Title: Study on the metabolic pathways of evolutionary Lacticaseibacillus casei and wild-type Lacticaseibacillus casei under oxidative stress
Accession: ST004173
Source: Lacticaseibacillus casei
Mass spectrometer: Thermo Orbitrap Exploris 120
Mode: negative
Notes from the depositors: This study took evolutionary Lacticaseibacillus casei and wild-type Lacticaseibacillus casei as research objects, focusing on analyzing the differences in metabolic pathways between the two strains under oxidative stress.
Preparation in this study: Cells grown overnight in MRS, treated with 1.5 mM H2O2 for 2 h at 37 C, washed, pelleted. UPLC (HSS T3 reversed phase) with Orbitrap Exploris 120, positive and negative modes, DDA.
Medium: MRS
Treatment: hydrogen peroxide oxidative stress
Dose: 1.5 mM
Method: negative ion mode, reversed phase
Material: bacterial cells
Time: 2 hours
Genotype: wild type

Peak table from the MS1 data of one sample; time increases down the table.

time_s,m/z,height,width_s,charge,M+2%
42,765.391,5.2e5,2,-,-
42,360.071,5.2e5,2,-,-
42,242.007,5.2e5,4,-,-
42,395.131,5.0e5,2,-,-
42,184.073,4.9e5,1,-,-
42,357.141,4.6e5,2,-,-
42,616.222,4.6e5,1,-,-
42,542.222,4.1e5,2,-,-
42,639.322,4.0e5,1,-,-
43,111.009,3.0e6,1,-,-
43,112.986,2.4e6,1,-,-
43,160.025,1.6e6,3,-,-
43,412.183,7.6e5,2,-,-
43,268.142,7.2e5,2,-,-
43,266.088,6.5e5,3,-,-
43,245.078,5.4e5,3,-,-
43,347.040,5.1e5,3,-,-
43,685.281,4.8e5,2,-,-
43,343.162,4.5e5,2,-,-
43,229.083,1.1e6,2,-,-
43,112.999,7.5e5,4,-,-
43,242.052,2.4e6,6,-,-
43,160.062,1.7e6,3,-,-
43,162.041,4.9e5,3,-,-
44,290.088,2.4e6,2,1,-
44,173.104,1.1e6,4,-,-
44,128.960,8.1e5,3,-,-
44,131.046,6.8e5,4,-,-
44,376.090,6.3e5,3,-,-
44,164.039,4.1e5,5,-,-
44,181.947,4.1e5,2,-,-
44,326.146,3.9e5,2,-,-
44,164.957,2.5e6,3,-,-
44,116.035,1.2e6,4,-,-
44,96.955,8.6e5,3,-,-
44,102.957,8.2e5,3,-,-
44,302.101,7.9e5,4,-,-
44,345.020,7.1e5,2,-,-
44,180.931,6.1e5,4,-,-
44,98.025,5.2e5,5,-,-
44,711.220,5.2e5,5,-,-
44,145.062,4.6e5,1,-,-
44,95.014,4.3e5,4,-,-
44,275.071,4.1e5,4,-,-
44,396.993,1.5e6,3,-,-
44,186.930,6.0e5,3,-,-
44,251.980,4.0e5,3,-,-
44,98.964,1.6e6,2,-,-
44,314.906,1.1e6,3,-,-
44,386.130,8.3e5,5,-,-
44,352.853,6.3e5,3,-,-
44,412.966,6.1e5,3,-,-
44,206.049,4.4e5,2,-,-
44,302.136,4.0e5,4,-,-
45,336.878,1.5e6,3,-,-
45,352.842,1.3e6,3,-,-
45,265.995,1.2e6,4,-,-
45,238.901,1.2e6,3,-,-
45,283.034,6.6e5,4,-,-
45,198.909,6.5e5,3,-,-
45,266.005,6.1e5,3,-,-
45,298.114,5.8e5,2,-,-
45,326.109,5.4e5,3,-,-
45,599.025,5.2e5,3,-,-
45,284.099,5.2e5,3,-,-
45,388.055,4.6e5,4,-,-
45,314.896,3.3e6,3,-,-
45,426.022,1.4e6,6,-,-
45,315.000,8.1e5,4,-,-
45,291.003,5.1e5,6,-,-
45,305.064,4.6e5,4,-,-
45,82.954,4.4e5,5,-,-
45,304.034,4.0e5,6,-,-
45,125.001,1.1e6,6,-,-
45,438.091,1.1e6,4,-,-
45,406.065,4.9e5,4,-,-
45,263.017,4.1e5,3,-,-
46,232.893,2.8e6,3,-,-
46,336.869,2.2e6,3,-,-
46,341.029,2.0e6,6,-,-
46,238.892,1.2e6,4,-,-
46,330.870,9.3e5,3,-,-
46,218.914,7.9e5,5,-,-
46,234.880,7.7e5,5,-,-
46,196.932,7.4e5,4,-,-
46,399.046,6.2e5,4,-,-
46,293.028,6.1e5,4,-,-
46,434.846,5.4e5,2,-,-
46,217.909,4.2e5,4,-,-
46,79.957,4.1e5,4,-,-
46,88.040,4.0e5,3,-,-
46,764.188,3.9e5,3,-,-
46,126.905,1.7e6,4,-,-
46,180.921,8.2e5,4,-,-
46,154.919,6.7e5,4,-,-
46,254.981,4.7e5,4,-,-
46,195.927,4.6e5,5,-,-
46,245.947,4.4e5,8,-,-
46,293.019,2.7e6,4,-,-
46,218.905,2.1e6,4,-,-
46,336.858,2.1e6,3,-,-
46,379.069,2.0e6,3,1,-
46,369.038,1.7e6,4,-,-
46,395.064,1.3e6,3,-,-
46,378.072,1.0e6,3,-,-
46,223.987,5.3e5,6,-,-
46,338.854,4.1e5,1,-,-
46,344.102,3.9e5,3,-,-
46,196.923,2.3e6,4,-,-
46,97.959,2.3e6,6,-,-
46,338.989,1.7e6,5,-,-
46,601.130,1.1e6,4,-,-
46,440.081,7.4e5,4,-,-
46,304.982,6.1e5,4,-,-
46,263.008,5.9e5,5,-,-
46,284.990,5.4e5,5,-,-
46,394.067,4.4e5,2,-,-
47,341.897,1.6e6,6,-,-
47,314.877,1.5e6,3,-,-
47,352.831,1.2e6,3,-,-
47,408.946,9.8e5,3,-,-
47,763.184,9.4e5,4,-,-
47,420.012,5.5e5,3,-,-
47,330.851,4.6e5,4,-,-
47,314.886,8.0e5,4,-,-
47,174.041,7.0e5,8,-,-
47,463.099,6.3e5,4,-,-
47,253.998,5.5e5,6,-,-
47,436.962,4.2e5,6,-,-
47,225.019,3.9e5,6,-,-
47,537.851,4.9e5,3,-,-
47,225.008,4.2e5,5,-,-
47,279.908,4.1e5,9,-,-
47,326.943,2.9e6,5,-,-
47,310.979,1.6e6,7,-,-
47,341.909,1.1e6,6,-,-
47,430.918,8.6e5,3,-,-
47,312.965,6.3e5,4,-,-
48,533.927,8.5e5,3,-,-
48,444.023,6.9e5,4,-,-
48,540.952,5.7e5,2,-,-
48,346.824,5.5e5,5,-,-
48,446.893,5.2e5,4,-,-
48,460.018,4.6e5,2,-,-
48,365.053,4.4e5,4,-,-
48,96.957,2.1e6,4,-,-
48,96.964,1.9e6,4,-,-
48,130.999,7.9e5,7,-,-
48,439.875,6.6e5,4,-,-
48,332.951,6.2e5,6,-,-
48,242.014,4.7e5,4,-,-
48,485.082,3.9e5,3,-,-
49,279.029,1.7e6,4,-,-
49,311.973,9.7e5,5,-,-
49,342.906,6.2e5,5,-,-
49,268.013,5.8e5,4,-,-
49,348.924,5.7e5,6,-,-
49,538.083,4.9e5,4,-,-
49,342.013,4.8e5,6,-,-
49,406.032,4.4e5,6,-,-
49,435.958,1.8e6,5,-,-
49,91.004,1.6e6,16,-,-
49,96.957,1.5e6,3,-,-
49,248.978,5.8e5,6,-,-
49,289.937,3.3e6,8,-,-
49,243.062,2.7e6,12,-,-
49,341.040,4.2e5,11,-,-
49,440.086,4.0e5,6,-,-
49,88.004,8.4e5,4,-,-
49,213.002,7.9e5,5,-,-
49,191.002,6.7e5,3,-,-
49,259.007,6.1e5,5,-,-
49,96.965,5.8e5,4,-,-
49,191.042,5.6e5,5,-,-
50,405.029,2.9e6,5,-,-
50,175.933,7.1e5,5,-,-
50,199.038,1.4e6,3,-,-
51,424.007,6.0e5,9,-,-
51,144.030,1.8e6,4,-,-
51,303.033,1.4e6,3,-,-
51,431.141,6.6e5,4,-,-
51,290.945,5.0e5,4,-,-
51,333.094,1.4e6,3,1,-
51,217.012,1.1e6,3,-,-
51,289.037,5.3e5,2,-,-
52,187.001,3.1e6,3,-,-
52,113.024,3.1e6,1,-,-
52,208.983,1.5e6,4,-,-
52,307.034,1.0e6,2,-,-
52,224.948,9.8e5,4,-,-
52,187.042,8.4e5,3,-,-
52,565.048,7.2e5,8,-,-
52,231.968,5.0e5,2,-,-
52,232.975,1.0e6,2,-,-
52,240.911,8.3e5,4,-,-
52,384.984,7.9e5,5,-,-
52,224.957,4.6e5,4,-,-
52,157.012,1.8e6,5,-,-
52,246.008,6.9e5,3,-,-
52,146.983,4.2e5,4,-,-
52,442.017,4.2e5,6,-,-
52,172.986,4.0e5,5,-,-
53,113.024,2.5e6,2,-,-
53,606.074,1.8e6,4,1,-
53,239.903,4.1e5,3,-,-
53,298.024,6.0e5,4,-,-
53,216.099,4.1e5,4,-,-
53,100.004,5.4e5,4,-,-
53,309.102,5.4e5,4,-,-
53,190.036,5.2e5,4,-,-
53,315.131,4.4e5,4,-,-
53,198.936,4.2e5,3,-,-
54,188.949,8.2e5,6,-,-
54,226.012,9.6e5,4,-,-
54,247.985,9.6e5,4,-,-
54,196.885,9.3e5,12,-,-
54,129.039,8.3e5,4,-,-
54,88.004,6.7e5,5,-,-
54,196.023,5.7e5,3,-,-
54,240.049,4.8e5,4,-,-
54,247.994,3.9e5,3,-,-
55,160.025,1.7e6,3,-,-
55,229.047,4.8e5,3,-,-
55,274.105,4.5e5,8,-,-
55,402.995,9.0e5,11,-,-
55,420.010,1.8e6,2,1,-
55,121.030,4.9e5,12,-,-
55,146.939,4.2e5,4,-,-
55,526.120,8.7e5,1,-,-
55,134.047,8.6e5,1,-,-
55,163.025,8.3e5,4,-,-
55,361.136,7.2e5,2,-,-
55,145.014,7.1e5,1,-,-
55,130.015,5.2e5,2,-,-
55,414.044,4.3e5,1,-,-
56,217.083,2.4e6,1,-,-
56,262.093,2.2e6,1,-,-
56,373.136,7.0e5,1,-,-
56,150.042,6.7e5,1,-,-
56,262.002,6.6e5,2,-,-
56,360.060,4.8e5,1,-,-
56,542.070,4.7e5,1,-,-
56,246.110,4.4e5,1,-,-
56,338.039,4.2e5,1,-,-
56,113.024,2.6e6,6,-,-
56,347.040,2.3e6,1,-,-
56,116.035,1.6e6,1,-,-
56,215.067,1.4e6,1,-,-
56,229.083,5.4e5,1,-,-
56,326.943,4.5e5,1,-,-
56,278.125,1.9e6,1,-,-
56,309.040,9.7e5,2,-,-
56,514.072,9.4e5,1,-,-
56,185.057,3.1e6,2,-,-
56,238.003,2.3e6,5,-,-
56,513.124,1.8e6,2,-,-
56,211.001,1.7e6,1,-,-
56,256.094,1.1e6,3,-,-
57,668.076,3.0e6,2,-,-
57,147.030,2.8e6,3,-,-
57,725.109,1.7e6,1,-,-
57,251.077,1.1e6,3,-,-
57,135.031,8.7e5,2,-,-
57,426.963,2.1e6,2,-,-
57,174.041,1.8e6,3,-,-
57,328.045,1.8e6,2,-,-
57,154.999,1.2e6,3,-,-
58,628.993,2.8e6,2,-,-
58,122.025,1.2e6,3,-,-
58,627.985,1.2e6,2,-,-
58,282.029,8.1e5,6,-,-
58,310.969,2.6e6,3,-,-
58,436.964,2.0e6,2,-,-
58,151.026,2.6e6,2,-,-
58,491.093,1.2e6,2,-,-
58,474.184,1.0e6,2,-,-
58,218.067,5.7e5,3,-,-
59,129.032,1.7e6,2,-,-
59,359.157,1.3e6,1,-,-
59,373.981,1.3e6,1,-,-
59,442.007,9.5e5,4,-,-
59,207.015,7.3e5,5,-,-
59,243.098,5.6e5,4,-,-
59,372.974,1.8e6,2,-,-
59,275.088,1.4e6,2,-,-
59,290.088,1.2e6,4,-,-
59,358.018,1.0e6,3,-,-
59,217.119,8.3e5,1,-,-
59,556.237,8.1e5,2,-,-
59,310.979,6.3e5,3,-,-
59,306.083,4.8e5,3,-,-
59,295.034,2.7e6,2,-,-
59,440.039,1.5e6,2,-,-
59,247.994,1.1e6,3,-,-
59,288.120,1.1e6,2,-,-
59,470.152,9.3e5,3,-,-
59,402.995,8.8e5,4,-,-
59,280.104,6.2e5,3,-,-
59,425.005,5.7e5,2,-,-
59,263.968,5.3e5,1,-,-
59,132.030,5.1e5,6,-,-
60,116.035,3.0e6,1,1,-
60,247.985,1.8e6,3,-,-
60,357.003,8.9e5,2,-,-
60,310.997,7.7e5,2,-,-
60,588.110,2.6e6,2,1,-
60,284.075,1.1e6,1,-,-
60,484.216,1.1e6,3,-,-
60,149.046,8.5e5,7,-,-
60,262.093,8.0e5,2,-,-
60,614.242,6.2e5,3,-,-
60,160.062,2.6e6,2,-,-
60,115.004,2.1e6,4,-,-
60,196.023,1.4e6,3,-,-
60,146.046,1.1e6,8,-,-
60,231.028,1.1e6,2,-,-
60,421.110,8.6e5,2,-,-
60,404.131,4.5e5,1,-,-
60,471.162,2.6e6,2,1,-
60,131.035,1.4e6,17,-,-
60,313.114,1.0e6,3,-,-
60,360.105,7.4e5,1,-,-
60,281.114,5.7e5,2,-,-
60,515.174,5.7e5,2,-,-
60,329.183,4.6e5,2,-,-
60,373.209,4.2e5,1,-,-
61,245.078,6.9e5,4,-,-
61,320.129,6.5e5,2,-,-
61,227.960,5.2e5,3,-,-
61,327.131,4.1e5,3,-,-
61,295.094,2.2e6,2,-,-
61,524.104,1.9e6,2,1,-
61,217.030,1.3e6,8,-,-
61,499.216,9.5e5,4,-,-
61,240.049,8.8e5,3,-,-
61,296.098,8.3e5,2,-,-
61,378.096,8.2e5,3,-,-
61,112.999,7.0e5,122,-,-
61,444.173,6.8e5,3,-,-
61,572.196,6.5e5,3,-,-
61,412.183,6.3e5,3,-,-
61,687.166,5.6e5,1,-,-
61,590.123,5.2e5,2,-,-
61,141.019,5.0e5,4,-,-
61,275.017,4.8e5,4,-,-
61,387.225,4.8e5,2,-,-
61,689.086,4.3e5,3,-,-
61,390.103,4.2e5,2,-,-
61,307.067,1.1e6,2,-,-
61,483.293,7.5e5,1,-,-
61,252.088,6.5e5,4,-,-
61,391.032,5.6e5,4,-,-
61,322.053,5.0e5,2,-,-
61,261.062,4.6e5,2,-,-
61,458.153,4.0e5,3,-,-
62,489.195,2.1e6,2,1,-
62,281.081,1.7e6,2,-,-
62,222.044,1.7e6,3,-,-
62,538.083,1.4e6,2,1,-
62,277.033,1.3e6,6,-,-
62,524.248,7.3e5,2,-,-
62,201.038,5.6e5,3,-,-
62,324.032,5.1e5,5,-,-
62,151.007,5.1e5,3,-,-
62,470.189,2.2e6,2,1,-
62,258.146,2.0e6,2,-,-
62,260.125,1.5e6,2,-,-
62,190.928,5.6e5,3,-,-
62,188.949,5.5e5,3,-,-
62,444.022,5.0e5,2,-,-
62,289.937,1.6e6,6,-,-
62,343.162,1.1e6,3,-,-
62,661.244,1.1e6,4,1,-
62,799.322,1.1e6,2,-,-
62,403.183,9.5e5,2,-,-
62,469.120,7.4e5,3,-,-
62,157.012,5.5e5,3,-,-
62,303.033,5.5e5,3,-,-
62,460.205,5.5e5,2,-,-
62,187.001,5.2e5,2,-,-
62,261.073,4.4e5,3,-,-
62,181.062,3.9e5,4,-,-
62,112.986,3.2e6,4,-,-
62,286.104,1.3e6,4,-,-
62,105.019,1.2e6,4,-,-
62,287.136,8.7e5,2,-,-
62,290.944,6.2e5,3,-,-
62,217.119,4.9e5,2,-,-
63,89.021,1.5e6,4,-,-
63,385.136,1.5e6,3,-,-
63,517.190,1.2e6,2,1,-
63,159.030,6.9e5,15,-,-
63,231.099,3.3e6,2,1,7
63,360.071,2.0e6,3,-,-
63,401.131,5.6e5,4,-,-
63,873.324,3.9e5,3,-,-
63,205.035,1.8e6,3,-,-
63,515.211,1.5e6,3,1,-
63,371.121,9.2e5,3,-,-
63,469.278,8.3e5,3,-,-
